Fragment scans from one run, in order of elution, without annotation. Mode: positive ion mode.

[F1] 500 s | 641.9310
117.096:100 175.137:88 117.060:80 612.422:56 621.375:56 563.339:55 313.201:54 505.311:51 447.253:51 186.128:50 157.127:42 233.174:42 448.288:35 622.389:35 133.092:34 115.082:33 389.231:32 87.050:31 331.180:30 99.084:29 157.109:27 177.115:26

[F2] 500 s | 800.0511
117.096:100 175.137:78 233.180:45 186.129:34 291.221:32 99.085:29 157.125:26 87.050:25 115.081:24 215.148:22 224.062:19 157.110:19 363.166:19 796.520:19 447.296:17 769.464:17 133.091:17 313.203:15 505.340:15 137.112:14 210.046:13 108.090:13

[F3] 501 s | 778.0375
117.096:100 175.138:81 233.180:47 157.127:28 667.394:25 447.290:24 87.049:24 103.045:23 186.130:22 99.084:21 725.427:20 133.091:19 115.080:18 137.112:17 551.302:16 726.432:16 331.213:16 389.247:15 131.076:15 157.109:14 493.258:13 609.342:11

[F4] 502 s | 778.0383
117.094:100 175.137:90 233.177:78 774.521:75 87.050:48 115.081:35 133.091:34 725.428:33 99.086:33 131.075:30 774.027:29 775.031:27 157.107:27 186.130:26 493.252:25 389.258:25 551.305:24 180.093:22 108.091:22 157.130:22 505.347:21 377.182:21

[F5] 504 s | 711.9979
117.096:100 175.138:66 157.127:52 233.180:52 108.091:48 103.044:45 99.086:43 535.313:41 419.227:38 477.270:27 593.355:26 709.431:26 313.202:25 505.334:25 87.048:23 291.220:22 563.377:19 255.162:18 361.188:18 447.305:18 115.079:18 133.091:17

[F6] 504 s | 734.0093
117.096:100 175.138:76 87.050:60 108.092:50 115.081:48 99.087:47 389.256:46 505.338:43 157.108:42 157.124:40 186.127:36 233.181:36 447.296:35 313.201:34 730.503:31 133.091:28 159.144:25 637.380:24 463.255:21 137.111:19 448.294:19 563.369:18

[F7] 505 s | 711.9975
117.096:100 175.137:82 99.086:53 233.179:50 103.044:47 87.050:45 477.264:39 389.257:36 157.128:35 186.126:35 331.211:33 709.437:31 115.080:30 535.304:28 651.397:27 505.336:26 137.111:25 157.107:24 361.185:23 177.115:22 708.478:20 447.294:18

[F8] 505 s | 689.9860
117.098:100 175.138:70 233.180:46 447.293:41 157.108:33 108.090:28 665.414:27 186.128:25 133.091:24 157.127:23 115.081:23 389.248:22 99.086:22 549.324:21 103.045:21 491.293:19 666.412:18 608.372:17 117.077:16 433.237:16 118.099:15 331.216:15

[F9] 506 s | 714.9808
117.095:100 175.137:94 651.390:53 186.129:47 447.293:44 157.125:44 389.253:43 115.081:40 361.189:40 709.432:39 99.084:38 103.043:32 593.357:32 233.177:30 157.111:26 563.375:26 477.265:26 419.228:24 292.226:23 313.194:22 535.307:20 234.184:19

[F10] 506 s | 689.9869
117.096:100 175.138:79 233.177:61 157.128:58 99.086:57 115.080:45 103.044:40 133.092:38 447.296:34 491.289:34 665.408:32 549.320:29 607.376:29 389.252:25 371.243:25 313.201:25 186.129:23 108.090:23 375.202:22 433.250:21 161.087:20 630.083:20

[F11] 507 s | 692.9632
692.955:100 117.096:14 175.136:9 375.199:8 389.253:7 103.043:5 186.129:5 99.087:5 491.280:5 607.371:5 665.411:5 313.202:5 549.322:4 447.296:4 433.240:4 505.342:4 157.105:4 157.127:4 161.084:4 608.374:4 663.447:3 177.118:3

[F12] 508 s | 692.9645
117.096:100 175.137:69 389.252:46 103.044:45 233.178:44 607.367:38 665.409:35 691.461:34 433.241:33 99.087:32 115.081:26 313.208:25 89.064:24 133.090:22 603.405:21 491.292:21 608.371:20 447.299:20 609.378:19 549.331:19 390.256:18 87.051:18

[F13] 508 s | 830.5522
117.096:100 175.137:95 233.178:51 157.127:48 210.046:45 389.253:41 186.128:37 424.163:34 115.081:32 99.087:27 157.108:27 482.206:26 447.293:25 331.210:23 540.247:20 87.048:19 215.149:19 366.125:19 108.090:18 598.286:17 371.245:15 719.995:15

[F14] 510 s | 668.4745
117.096:100 175.137:68 99.086:54 563.341:45 87.051:43 505.315:37 108.093:35 447.300:34 447.262:33 389.225:31 157.127:30 564.350:29 641.940:28 621.382:25 641.440:24 233.179:23 331.209:20 117.059:19 133.091:19 371.238:18 115.079:18 563.384:17

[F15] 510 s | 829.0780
175.138:100 117.096:93 233.180:39 389.254:37 157.108:35 115.081:34 210.047:29 157.125:28 447.295:24 87.049:24 99.085:23 186.130:23 108.090:22 540.245:21 563.377:20 711.418:19 366.122:18 825.557:16 653.373:16 291.220:15 215.151:14 424.164:14

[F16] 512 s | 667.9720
117.096:100 175.137:84 389.254:74 664.760:41 665.102:36 117.061:34 665.435:31 505.305:31 115.079:30 175.098:26 233.182:26 313.198:25 389.217:24 157.127:23 447.261:23 108.091:23 664.453:22 610.421:22 87.051:20 641.954:19 621.382:19 563.331:19

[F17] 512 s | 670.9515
175.137:100 117.095:70 389.217:41 641.942:35 669.434:34 447.285:32 233.178:32 505.295:30 621.393:29 563.380:26 641.441:25 371.238:24 115.081:22 505.334:21 186.130:19 563.337:18 313.201:18 610.079:17 448.280:17 255.156:16 331.175:16 117.059:16

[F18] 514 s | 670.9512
670.945:100 669.420:16 175.136:16 117.096:14 115.079:12 610.406:12 233.179:11 447.296:11 505.318:9 389.215:8 389.251:8 563.343:8 99.086:7 621.397:7 117.057:7 668.725:7 157.128:7 210.047:6 447.251:6 610.085:6 610.752:6 87.052:6

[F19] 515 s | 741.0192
117.096:100 175.137:70 389.255:43 186.130:36 157.126:34 563.377:30 737.497:25 447.292:24 115.081:24 505.338:23 99.085:21 233.177:21 621.423:20 496.327:20 438.289:20 679.465:19 291.219:19 87.049:19 380.248:16 108.092:16 467.310:16 409.265:16

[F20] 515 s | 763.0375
117.096:100 175.137:71 759.853:71 233.178:63 759.521:57 115.081:50 760.192:44 186.130:42 291.220:39 108.091:37 760.015:37 753.455:37 157.107:36 87.048:36 760.526:35 157.129:34 99.086:32 137.110:29 103.045:27 163.101:26 389.254:26 215.150:25

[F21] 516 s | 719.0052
117.096:100 175.137:94 157.126:69 233.178:62 115.081:48 389.252:41 108.092:39 665.405:38 103.044:38 505.335:32 99.086:30 186.129:28 491.288:26 447.293:23 87.051:21 375.203:20 176.141:20 549.329:20 179.102:18 331.213:18 433.242:18 607.372:18

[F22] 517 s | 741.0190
117.096:100 175.137:59 157.126:49 737.503:47 389.252:41 447.296:40 186.128:36 438.291:32 233.179:31 467.312:29 380.248:27 331.213:26 409.265:26 679.466:26 563.373:25 505.336:25 108.093:24 496.331:23 621.424:23 554.375:23 409.770:21 525.354:21

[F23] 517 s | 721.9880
175.137:100 117.095:89 186.129:48 447.290:48 115.080:42 99.085:42 389.253:40 505.331:39 233.176:35 665.413:30 549.326:30 491.282:29 371.239:27 157.126:26 607.363:25 433.243:25 103.045:22 108.091:21 161.085:21 118.099:20 563.372:20 375.199:20

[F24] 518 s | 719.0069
117.096:100 175.137:71 233.179:43 103.043:28 389.256:26 375.198:26 115.081:24 99.086:23 157.107:23 108.092:23 157.127:23 607.380:23 186.131:22 291.220:22 161.086:20 137.112:19 505.332:18 313.199:17 563.375:16 87.050:15 447.292:15 549.324:15

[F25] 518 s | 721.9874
117.096:100 175.137:65 447.297:40 157.127:38 549.322:35 665.404:34 103.043:25 389.251:25 161.088:23 87.050:22 433.244:22 157.107:22 331.216:22 233.180:20 563.379:20 505.339:19 491.284:18 607.369:18 291.217:17 375.207:17 99.087:16 115.079:15

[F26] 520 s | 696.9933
175.138:100 117.095:75 115.080:40 157.128:37 233.177:32 291.222:28 87.051:27 563.342:26 99.085:25 639.756:23 133.091:21 389.258:21 447.299:21 89.065:20 670.956:20 331.210:19 117.062:19 505.327:17 389.211:17 670.460:17 447.264:17 177.117:16

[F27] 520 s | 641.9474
641.939:100 117.097:23 505.337:17 175.137:15 447.297:15 233.179:14 563.383:12 186.129:11 389.253:11 331.212:10 640.413:10 639.411:7 313.203:7 621.430:7 371.240:7 157.125:6 622.426:6 210.042:6 291.220:6 406.257:6 507.328:5 157.109:5

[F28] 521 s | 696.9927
117.096:100 175.136:54 233.181:32 157.128:30 99.087:29 621.386:28 447.289:27 117.061:26 639.431:25 133.091:23 108.089:22 389.243:22 505.300:22 563.343:20 87.050:20 670.454:19 175.101:18 563.382:18 371.242:16 115.082:15 331.214:15 679.417:14

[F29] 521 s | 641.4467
641.440:100 117.096:20 447.296:13 175.137:13 389.256:13 115.082:12 99.087:9 563.373:8 210.049:7 313.200:7 371.241:7 133.090:6 224.065:6 446.285:6 103.043:5 551.342:5 233.180:5 579.365:5 506.337:5 581.060:5 448.295:5 505.323:5

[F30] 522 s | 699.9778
117.096:100 175.136:72 389.254:55 447.295:42 157.125:40 233.180:39 505.302:39 563.352:36 117.059:35 621.388:31 697.421:30 115.081:27 679.425:24 99.084:24 157.109:23 447.263:23 313.203:22 371.242:20 639.754:20 331.216:19 186.127:19 506.346:19

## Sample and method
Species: Mus musculus
Mass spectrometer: impact
Preparation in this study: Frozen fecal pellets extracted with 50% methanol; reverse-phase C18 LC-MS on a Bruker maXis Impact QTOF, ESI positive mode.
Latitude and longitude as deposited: 32.84 N, 117.26 W
Material: feces
Treatment: Trypanosoma cruzi infection (CL+Luc)
Method: LC-MS C18 positive ESI, maXis Impact
Infection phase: post
Extract: 50% methanol
Time: day 21 post-infection
Health: Chagas disease (infected)
Tags: Chagas, fecal, Trypanosoma cruzi
Repository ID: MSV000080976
